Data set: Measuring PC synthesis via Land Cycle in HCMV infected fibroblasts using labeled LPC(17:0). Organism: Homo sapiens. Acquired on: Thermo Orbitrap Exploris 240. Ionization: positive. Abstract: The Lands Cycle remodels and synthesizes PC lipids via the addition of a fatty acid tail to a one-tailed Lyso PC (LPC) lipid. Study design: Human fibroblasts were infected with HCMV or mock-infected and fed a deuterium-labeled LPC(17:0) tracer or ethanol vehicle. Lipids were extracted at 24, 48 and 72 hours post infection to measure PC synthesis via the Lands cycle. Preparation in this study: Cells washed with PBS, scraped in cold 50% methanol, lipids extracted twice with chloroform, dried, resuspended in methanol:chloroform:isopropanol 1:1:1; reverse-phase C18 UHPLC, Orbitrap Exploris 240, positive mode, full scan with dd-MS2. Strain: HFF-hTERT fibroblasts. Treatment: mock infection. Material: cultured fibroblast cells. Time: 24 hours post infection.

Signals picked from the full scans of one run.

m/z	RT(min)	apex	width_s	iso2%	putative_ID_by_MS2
210.1100	1.72	2.3e6	20	-
451.2300	1.84	1.0e6	14	-
495.1260	1.85	1.7e6	17	-
804.2135	1.85	1.2e6	15	11
327.1414	1.87	4.5e6	15	-
442.3374	1.87	2.4e6	23	4
451.0998	1.93	1.6e7	21	5
474.1474	1.95	1.0e6	26	-
429.1179	1.98	3.7e7	28	4
473.1440	1.98	4.0e6	26	-	C24H25O10+
500.3791	1.99	2.6e6	25	-	C24H50O9 [M+NH4]+
446.1445	2.00	1.8e7	25	4
490.1706	2.00	2.1e6	24	-
530.2383	2.00	1.6e6	18	8
419.2404	2.04	1.5e7	16	4
267.1226	2.04	8.7e6	29	-	C14H19O5+
440.2811	2.04	7.9e6	29	3
341.1958	2.04	6.5e6	29	3
414.2851	2.04	5.3e6	29	-
285.1332	2.04	4.2e6	28	-	C14H21O6+
445.2364	2.04	4.2e6	13	3
397.2586	2.04	3.3e6	29	5
323.1853	2.04	2.7e6	29	-	C18H27O5+
558.4210	2.04	2.0e6	25	-
439.2850	2.04	1.8e6	29	-
444.2404	2.04	1.2e6	13	-
498.3787	2.04	1.2e6	15	-
268.1260	2.07	1.2e6	27	-
408.0771	2.14	2.8e6	14	-
407.0737	2.17	1.3e7	14	-
385.0918	2.18	3.2e7	24	-
402.1184	2.18	2.4e7	28	-
386.0952	2.21	6.6e6	24	-
791.1582	2.21	5.0e6	13	16
616.4626	2.21	1.7e6	27	-	C30H66NO11+
643.1419	2.28	6.0e6	23	-
403.1218	2.28	5.3e6	28	-
209.1900	2.29	2.5e6	32	-	C14H25O+
1027.2263	2.30	1.3e6	15	24
1219.2685	2.32	1.3e6	23	-
983.2001	2.34	6.8e6	20	-
903.2678	2.34	1.2e6	5	-
621.1586	2.35	6.1e6	27	-
640.1926	2.35	1.7e6	26	-
682.2127	2.35	1.2e6	20	-
577.1337	2.36	9.5e7	25	7
1177.2480	2.38	4.4e6	28	-
661.0865	2.38	2.0e6	31	-
985.2062	2.38	1.6e6	20	-
616.0930	2.38	1.1e6	33	-
1175.2418	2.39	1.5e7	29	-
1234.2040	2.39	1.7e6	26	-
599.1155	2.40	3.5e7	35	-
594.1601	2.41	3.9e8	26	8
638.1866	2.41	1.7e7	29	-
984.2035	2.41	3.8e6	21	-
1172.2925	2.41	3.7e6	25	-
580.1422	2.43	1.2e6	25	-
597.1687	2.44	5.3e6	24	-
1176.2451	2.47	1.0e7	30	-
1171.2897	2.47	8.7e6	28	-
1233.2008	2.47	2.0e6	28	-
1235.2020	2.47	1.1e6	27	-
1170.2863	2.51	1.3e7	25	-
678.2543	2.51	6.6e6	32	10
674.5045	2.51	1.4e6	22	-
664.2387	2.51	1.3e6	12	-
1173.2953	2.51	1.2e6	23	-
615.0897	2.55	2.7e6	37	-
601.1214	2.61	2.8e6	34	-
830.2289	2.67	1.2e7	23	-
835.1844	2.71	2.1e6	26	15
667.1033	2.72	1.3e6	38	-
657.0745	2.79	1.8e6	42	-
636.2074	2.81	9.8e5	24	-
1022.2712	3.21	2.8e6	23	20
636.2077	3.28	1.3e6	22	-
786.2030	3.71	1.7e7	34	13
791.1583	3.71	7.0e6	35	13
280.2635	3.97	1.3e6	29	3	C18H34NO+
978.2451	4.21	1.2e7	15	-
983.2003	4.23	5.8e6	15	20
402.3579	4.24	2.4e6	23	-
980.2512	4.24	2.3e6	14	-
502.2929	4.24	1.0e6	20	-
1170.2868	4.29	8.3e6	13	26
1175.2423	4.29	2.6e6	14	-
228.2322	4.34	2.2e6	15	-
315.1743	4.43	2.3e6	13	4
273.0910	4.48	1.1e6	14	-
496.3398	4.55	3.8e6	13	-	LPC 16:0, C24H50NO7P [M+H]+
1362.3298	4.58	2.1e6	14	40
497.3433	4.58	1.1e6	13	-
522.3554	4.70	3.2e6	20	6	LPC 18:1, C26H52NO7P [M+H]+
269.0995	4.70	1.6e6	11	5
242.2478	4.72	1.5e6	14	-
430.3891	4.80	9.5e6	8	-	C25H52NO4+
431.3926	4.83	2.6e6	8	-
510.3555	4.87	3.8e6	8	4
514.3805	4.87	1.6e6	8	-
515.3865	4.89	3.6e7	9	5
537.3686	4.90	2.3e6	8	-
650.4392	4.91	2.4e6	11	9
674.4626	5.04	1.9e6	6	93
256.2633	5.07	6.9e7	8	1
511.5196	5.07	2.1e6	6	6
278.2454	5.07	2.0e6	7	-
482.3241	5.15	1.1e6	7	5
369.2999	5.15	1.0e6	13	-	C22H41O4+
524.3710	5.16	4.7e6	8	4	LPC 18:0, C26H54NO7P [M+H]+
530.4414	5.16	2.0e6	11	7
730.5676	5.16	1.0e6	5	12
686.5413	5.18	1.0e6	5	10
353.2662	5.19	1.1e7	6	3
313.2737	5.19	8.9e6	6	2	C19H37O3+
331.2843	5.19	4.9e6	6	2
683.5433	5.19	1.1e6	6	-
374.3072	5.21	1.2e6	6	-
642.5150	5.22	1.1e6	5	9	C33H72NO10+
282.2791	5.23	7.1e6	6	-
270.2791	5.26	7.6e6	7	2
455.3344	5.49	1.1e6	5	4
339.2870	5.55	1.4e6	4	-
284.2946	5.59	8.4e7	5	2
567.5822	5.59	2.5e6	4	7
306.2768	5.59	2.4e6	4	2
381.2975	5.65	4.9e7	6	3
742.6365	5.65	2.4e7	4	12
739.6057	5.65	1.7e7	4	12
747.5917	5.65	1.0e7	4	10
826.7304	5.65	8.2e6	4	14
402.3383	5.65	7.9e6	5	3
741.6397	5.65	5.5e6	4	-
407.2937	5.65	2.8e6	6	-
746.5952	5.65	2.5e6	4	-
765.6024	5.65	2.5e6	5	-
401.3421	5.65	2.2e6	4	-
812.7139	5.65	1.9e6	4	14
825.7340	5.65	1.9e6	4	-
385.3118	5.65	1.7e6	5	-
784.6827	5.65	1.5e6	4	-
1108.9315	5.65	1.2e6	4	23
769.6471	5.65	1.2e6	4	16
341.3049	5.66	7.1e7	5	2	C21H41O3+
359.3155	5.66	6.5e7	4	3
376.3422	5.66	8.3e6	4	3
285.2788	5.66	4.9e6	5	-
267.2682	5.66	3.4e6	5	-	C18H35O+
460.4359	5.66	3.0e6	6	4
416.3540	5.66	1.3e6	5	-
425.3041	5.66	1.3e6	6	-
444.3852	5.66	1.1e6	6	-
312.3261	5.69	1.0e6	4	-
310.3105	5.70	9.7e5	4	-
353.3027	5.78	1.3e6	4	-
401.3414	5.79	6.7e6	4	4
423.3234	5.79	1.4e6	4	6
492.4046	5.91	2.1e7	6	6
478.3890	5.91	4.2e6	6	5
450.3578	5.91	2.2e6	6	4
798.5882	5.91	1.2e6	4	15
464.3733	5.91	1.0e6	5	5
391.2842	5.92	4.5e7	4	3
413.2662	5.92	9.4e6	6	4
279.1590	5.92	2.8e6	4	-
803.5432	5.92	2.1e6	4	16
371.3156	5.96	8.4e6	4	3
762.5644	5.96	9.9e5	6	-
472.4360	5.97	2.1e6	4	5
1153.7197	6.01	2.7e6	4	24
1175.7015	6.01	1.6e6	4	26
312.3261	6.03	1.8e6	5	3
540.4258	6.03	1.3e6	5	8	C31H58NO6+
409.3289	6.06	1.1e6	4	3
338.3417	6.08	2.0e7	4	3	C22H44NO+
360.3237	6.08	1.7e6	4	3
439.4622	6.08	1.2e6	6	-
776.5800	6.10	1.1e6	13	15
369.3000	6.11	1.6e6	7	3	C22H41O4+
558.4727	6.13	8.2e6	6	7
397.3313	6.13	3.8e6	6	-
563.4281	6.13	2.7e6	6	-
642.5667	6.14	5.2e6	6	10
628.5511	6.14	9.7e5	6	11
612.5562	6.16	1.1e6	4	9
419.3157	6.30	1.5e6	20	-
520.4360	6.30	9.9e5	15	-
502.4103	6.30	9.7e5	13	4
675.5437	6.37	7.0e6	6	9	C37H75N2O6P [M+H]+
762.6244	6.37	1.5e6	6	14
690.5070	6.38	1.3e6	12	-
1024.6777	6.39	3.8e6	4	20
1046.6597	6.39	2.4e6	4	22
702.5073	6.43	1.1e6	14	-	C38H72NO8P [M+H]+
902.5753	6.46	1.4e6	5	20
340.3574	6.46	1.0e6	6	-
678.5069	6.47	7.3e6	7	9
701.5593	6.48	7.1e6	6	10	SM 34:2;O2, C39H77N2O6P [M+H]+
776.5801	6.48	1.1e6	8	-
797.5304	6.49	1.4e6	6	12	C42H79NaO10P+
792.5751	6.49	1.3e6	4	12
640.5875	6.50	4.2e6	4	12
677.5594	6.52	2.9e6	7	10
862.6250	6.54	1.7e6	4	20	Hex2Cer 34:1;O2, C46H87NO13 [M+H]+
884.6068	6.54	1.1e6	4	15
890.5753	6.57	2.4e6	4	-	C46H85NO13P+
716.5226	6.57	1.7e6	16	-	C39H74NO8P [M+H]+
895.5306	6.57	1.6e6	5	-	C46H81O13P [M+Na]+
704.5225	6.58	1.9e7	9	10
689.5593	6.58	5.8e6	7	9
719.5696	6.58	2.0e6	6	10
728.5228	6.58	1.6e6	13	-	C40H75NO8P+
1038.6934	6.58	9.7e5	4	21
709.5540	6.60	1.3e6	10	-
878.5755	6.62	2.1e6	4	-
854.5755	6.62	2.0e6	6	18
601.5190	6.62	1.1e6	5	11
429.3727	6.63	1.9e6	4	5	C29H49O2+
859.5308	6.63	1.7e6	6	-	C43H81O13P [M+Na]+
577.5190	6.63	1.6e6	6	10	C37H69O4+
883.5309	6.63	1.6e6	4	-	C45H81O13P [M+Na]+
837.5489	6.63	9.9e5	6	16	C43H81O13P [M+H]+
692.5226	6.67	6.6e6	9	10	C37H74NO8P [M+H]+
697.5538	6.68	1.7e6	9	15
715.5747	6.70	1.9e6	8	-	SM 35:2;O2, C40H79N2O6P [M+H]+
462.1465	6.71	2.1e7	4	22
429.0887	6.71	1.5e7	4	23
445.1200	6.71	9.2e6	4	22
359.0285	6.71	6.0e6	4	17
885.5462	6.71	2.1e6	6	-
341.0177	6.71	1.7e6	4	-
754.5388	6.71	1.6e6	10	-
603.5347	6.71	1.4e6	7	10	C39H71O4+
863.5647	6.71	1.1e6	8	13	C45H83O13P [M+H]+
880.5909	6.72	2.9e6	8	19
537.5352	6.72	1.1e6	6	11	C34H69N2O2+
752.5204	6.73	1.1e6	16	-	C40H76NNaO8P+
691.5747	6.74	2.0e6	6	12
531.4076	6.74	1.1e6	4	-	C30H59O5S+
1040.7083	6.74	1.1e6	5	19
730.5380	6.75	2.5e7	16	-
742.5380	6.75	4.2e6	9	-	C41H77NO8P+
764.6396	6.75	3.7e6	6	13
909.5462	6.77	3.0e6	5	-
627.5342	6.77	1.8e6	5	-	C41H71O4+
793.5419	6.77	1.2e6	6	26
703.5746	6.78	3.1e8	6	10
718.5378	6.78	4.6e7	9	11
725.5563	6.78	1.9e7	6	10
723.5698	6.78	6.6e6	9	-
904.5906	6.78	6.5e6	5	-
887.5634	6.78	2.0e6	5	-
740.5203	6.78	1.8e6	9	-
743.5417	6.78	1.8e6	9	-
729.5701	6.80	1.7e6	6	-
700.5722	6.82	2.3e6	5	13	HexCer 34:1;O2, C40H77NO8 [M+H]+
722.5526	6.82	1.7e6	4	-
776.5807	6.82	1.4e6	6	17
530.4414	6.83	7.7e6	9	-
614.5353	6.83	5.1e6	11	-
892.5907	6.83	4.1e6	5	-
875.5643	6.83	1.7e6	4	-
851.5640	6.83	1.4e6	6	12	C44H83O13P [M+H]+
369.2999	6.84	3.9e6	11	-	C22H41O4+
615.5372	6.84	3.5e6	7	-
868.5906	6.84	3.0e6	4	16
897.5463	6.84	2.2e6	5	22
591.5344	6.84	2.1e6	4	10
767.5613	6.84	1.2e6	10	-
600.5200	6.84	1.1e6	10	-
873.5460	6.85	1.8e6	5	-
535.3968	6.85	1.3e6	12	-
769.5581	6.87	1.3e6	12	-
706.5380	6.90	9.5e7	7	11
780.5536	6.90	5.3e6	9	-
711.5695	6.90	4.1e6	7	12
728.5202	6.90	3.3e6	9	-
762.5281	6.90	3.1e6	16	11	PS 34:1, C40H76NO10P [M+H]+
702.5071	6.90	2.8e6	7	-	C38H73NO8P+
768.5544	6.90	2.7e6	11	-
784.5097	6.91	1.0e6	15	-
766.5352	6.93	2.5e6	11	-	C41H78NO8P [M+Na]+
492.4773	6.93	2.3e6	4	-	C32H62NO2+
668.6186	6.94	7.7e6	6	13	C41H82NO5+
729.5913	6.94	2.9e6	7	14	C41H82N2O6P+
705.5905	6.98	6.9e7	6	10	C39H82N2O6P+
744.5534	6.98	5.9e7	11	14
756.5537	6.98	1.8e7	9	-
586.5040	6.98	1.5e7	6	9	C34H64O6 [M+NH4]+
670.5980	6.98	1.1e7	5	8
690.5068	6.98	5.6e6	7	-
727.5725	6.98	5.2e6	6	-
425.3625	6.98	4.0e6	4	-	C26H49O4+
397.3313	6.98	4.0e6	5	-	C24H45O4+
656.5827	6.98	2.2e6	4	-
591.4594	6.98	2.0e6	6	-
702.5875	6.98	1.5e6	4	-
628.5508	6.98	1.4e6	6	-
894.6061	6.98	1.4e6	9	-
789.5455	6.98	1.3e6	19	-
712.4882	6.98	1.3e6	5	-
642.5670	6.98	1.2e6	7	-
818.5700	6.98	1.1e6	5	-
776.5197	6.98	9.8e5	7	-	C44H75NO8P+
754.5355	7.01	1.0e7	8	-
739.5690	7.02	3.2e6	5	10
822.5248	7.02	1.3e6	9	-
732.5534	7.05	3.5e8	9	11
717.5905	7.05	6.2e7	7	12	C40H81N2O6P [M+H]+
737.5850	7.05	1.7e7	12	-
911.5617	7.05	3.7e6	5	17
887.5620	7.05	1.3e6	6	-
1464.0997	7.05	1.1e6	2	-
714.5880	7.07	4.0e6	4	-	HexCer 35:1;O2, C41H79NO8 [M+H]+
696.5767	7.07	1.3e6	4	-
906.6064	7.08	1.8e7	4	17
629.5501	7.08	6.9e6	4	9
889.5801	7.08	5.3e6	5	19
882.6062	7.08	5.1e6	4	16
518.4929	7.08	4.2e6	4	-	C34H64NO2+
605.5499	7.08	3.9e6	4	-	C39H73O4+
788.5438	7.08	2.9e6	12	-
781.5769	7.08	1.8e6	7	-
837.5475	7.08	1.2e6	14	-
776.5442	7.09	4.8e6	9	-
865.5797	7.09	2.7e6	5	-	C45H85O13P [M+H]+
1237.8135	7.10	2.2e6	6	-
838.5594	7.10	1.2e6	8	-
752.5222	7.11	4.2e6	6	-	C42H75NO8P+
512.5036	7.11	1.8e6	4	-	Cer 32:0;O2, C32H65NO3 [M+H]+
376.2119	7.11	1.2e6	5	-
720.5538	7.12	4.9e7	7	11	C39H79NO8P+
716.5224	7.12	2.5e7	6	-	C39H75NO8P+
763.6004	7.12	2.2e7	13	-
799.6005	7.12	1.0e7	7	-
806.5692	7.12	1.0e7	7	-
764.5221	7.12	8.2e6	4	-	C43H75NO8P+
794.5692	7.12	5.2e6	10	-
765.6069	7.12	2.9e6	13	-
738.5046	7.12	2.1e6	8	-	C39H74NNaO8P+
788.6031	7.12	1.3e6	9	-
678.5068	7.12	1.2e6	2	-
369.3516	7.12	1.1e6	4	-
932.6228	7.12	1.1e6	6	-
762.5920	7.12	1.0e6	10	-
725.5850	7.13	2.2e7	7	11
724.5792	7.14	1.2e6	8	-
435.3257	7.15	1.5e7	5	6
740.5223	7.15	1.0e7	4	-	C41H75NO8P+
722.5123	7.15	7.3e6	4	12	C41H73NO7P+
814.5588	7.15	2.2e6	5	-
536.5035	7.15	1.7e6	8	-	Cer 34:2;O2, C34H65NO3 [M+H]+
744.4947	7.15	9.9e5	4	-
1263.8297	7.16	7.8e6	4	32
762.5036	7.16	1.1e6	5	-
758.5691	7.17	2.4e8	10	13
782.5693	7.17	2.9e7	9	-
764.6039	7.17	1.0e7	13	-
1285.8114	7.17	1.5e6	5	43
780.5511	7.18	8.8e6	9	-	C42H80NNaO8P+
920.6215	7.18	2.1e6	5	-	PI 39:3, C48H87O13P [M+NH4]+
506.4930	7.18	1.4e6	4	-	C33H65NO3 [M+H-H2O]+
804.5509	7.18	1.1e6	6	-
690.5433	7.21	2.5e6	8	-
741.5876	7.22	3.9e6	7	-	C40H83N2O6P [M+Na]+
719.6061	7.23	8.1e7	6	10	C40H84N2O6P+
704.5225	7.23	2.1e7	5	-
770.5692	7.23	1.7e7	15	-
749.5832	7.23	9.5e6	29	-
775.5980	7.23	7.3e6	16	-
832.5848	7.23	6.6e6	7	-	C48H82NO8P [M+H]+
790.5363	7.23	4.7e6	5	20
716.6032	7.23	3.7e6	5	-
709.5535	7.23	2.2e6	5	-
1504.1303	7.23	1.8e6	2	45
1493.1346	7.23	1.3e6	5	-
692.5590	7.24	3.4e6	7	20
726.5046	7.24	2.6e6	5	-
813.6163	7.25	2.0e6	10	-
788.5189	7.25	1.5e6	7	-
808.5849	7.26	2.8e7	8	-
766.5379	7.26	1.2e7	5	-	C43H77NO8P+
836.5404	7.26	1.6e6	9	-
746.5692	7.27	3.4e8	9	13
751.6005	7.27	1.2e8	9	11
731.6061	7.27	2.3e7	7	11	C41H84N2O6P+
768.5508	7.27	1.3e7	9	-	C41H80NNaO8P+
750.5947	7.27	5.3e6	10	-
503.1074	7.27	3.5e6	4	34
519.1385	7.27	2.0e6	4	43
536.1651	7.28	2.2e7	4	29
789.5226	7.28	1.1e6	5	-
540.1593	7.28	1.0e6	2	-
299.0617	7.29	1.1e6	5	-
790.5590	7.30	9.4e6	10	-
812.5425	7.30	2.3e6	10	-
674.5116	7.31	1.2e6	9	-
784.5849	7.32	4.4e7	16	-
730.5382	7.34	2.3e7	7	-	C40H77NO8P+
826.6196	7.35	6.9e6	7	-
